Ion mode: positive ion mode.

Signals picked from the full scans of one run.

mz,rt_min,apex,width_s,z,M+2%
113.964,13.87,2.3e1,4,-,-
130.968,13.87,1.0e1,8,-,-
143.966,13.88,6.6e1,4,-,-
112.518,13.88,4.7e1,19,-,-
538.525,13.88,1.7e1,6,-,-
506.463,13.88,1.2e1,5,-,-
619.400,13.88,1.0e1,4,-,-
553.622,13.88,7.3e0,4,-,-
581.585,13.89,8.9e0,3,-,-
100.511,13.90,6.9e1,9,-,-
550.532,13.90,1.7e1,4,-,-
707.495,13.90,1.3e1,5,-,-
113.011,13.91,3.5e1,5,-,-
102.033,13.92,1.3e1,4,-,-
102.512,13.92,7.1e0,4,-,-
267.893,13.92,6.1e0,4,-,-
662.626,13.94,9.1e0,5,-,-
112.418,13.94,5.1e0,3,-,-
504.444,13.95,1.3e1,5,-,-
139.988,13.96,6.3e1,4,-,-
110.018,13.98,5.8e1,12,-,-
113.966,13.98,1.5e1,4,-,-
137.955,13.98,8.1e0,5,-,-
154.971,13.99,5.3e1,3,-,-
450.385,13.99,1.1e1,6,-,-
464.412,13.99,1.0e1,5,-,-
130.972,13.99,8.4e0,4,-,-
195.988,13.99,2.8e1,3,-,-
100.013,13.99,1.5e1,9,-,-
546.492,13.99,8.1e0,4,-,-
143.964,14.00,7.7e1,7,-,-
156.993,14.00,1.4e1,5,-,-
637.624,14.01,7.1e0,5,-,-
139.985,14.02,4.7e1,3,-,-
110.966,14.02,1.1e1,6,-,-
112.521,14.03,4.9e1,8,-,-
101.074,14.03,4.2e1,8,-,-
101.011,14.03,1.0e1,4,-,-
151.961,14.03,7.4e0,4,-,-
574.535,14.04,1.4e1,4,-,-
185.990,14.05,1.4e1,4,-,-
113.018,14.05,4.6e1,11,-,-
610.586,14.05,1.4e1,4,-,-
580.558,14.05,1.3e1,6,-,-
577.583,14.05,1.1e1,5,-,-
356.316,14.05,9.1e0,3,-,-
101.509,14.06,1.2e1,6,-,-
525.520,14.06,8.1e0,4,-,-
650.667,14.08,1.8e1,7,-,-
579.570,14.08,1.3e1,4,-,-
178.977,14.08,1.0e1,4,-,-
602.567,14.08,1.0e1,5,-,-
284.919,14.10,4.2e1,4,-,-
138.970,14.10,1.0e1,6,-,-
111.522,14.10,8.1e1,55,-,-
113.964,14.10,1.6e1,3,-,-
158.962,14.14,2.8e1,8,-,-
399.308,14.15,3.6e1,4,-,-
355.288,14.16,2.6e1,4,-,-
660.616,14.16,1.1e1,4,-,-
114.012,14.16,1.1e1,4,-,-
538.527,14.16,2.4e1,4,-,-
478.429,14.17,2.2e1,4,-,-
142.999,14.18,2.1e1,4,-,-
552.547,14.19,2.6e1,4,-,-
155.965,14.19,7.1e0,4,-,-
143.965,14.20,7.2e1,3,-,-
487.367,14.20,3.5e1,7,-,-
101.008,14.20,9.9e0,5,-,-
186.984,14.21,8.6e1,6,-,-
100.013,14.21,2.4e1,11,-,-
151.987,14.21,7.1e0,5,-,-
145.955,14.21,3.2e1,10,-,-
399.300,14.23,2.8e1,4,-,-
146.976,14.23,1.4e1,6,-,-
649.683,14.23,1.0e1,5,-,-
110.021,14.24,5.7e1,7,-,-
113.016,14.25,4.8e1,6,-,-
101.066,14.25,2.3e1,5,-,-
114.020,14.25,1.5e1,3,-,-
488.392,14.27,1.6e1,4,-,-
100.511,14.29,6.5e1,36,-,-
108.026,14.30,1.4e1,3,-,-
110.018,14.31,5.9e1,7,-,-
478.422,14.31,2.5e1,4,-,-
195.990,14.31,2.3e1,11,-,-
113.968,14.31,1.8e1,8,-,-
581.591,14.31,1.5e1,4,-,-
143.965,14.32,6.8e1,7,-,-
480.435,14.32,2.7e1,4,-,-
115.966,14.32,9.3e0,2,-,-
101.008,14.33,1.4e1,3,-,-
100.011,14.34,1.7e1,9,-,-
469.458,14.34,1.2e1,5,-,-
101.512,14.34,7.8e0,5,-,-
144.978,14.35,2.3e1,6,-,-
313.895,14.35,2.1e1,6,-,-
140.953,14.35,1.3e1,4,-,-
607.581,14.35,1.1e1,3,-,-
620.607,14.36,2.2e1,3,-,-
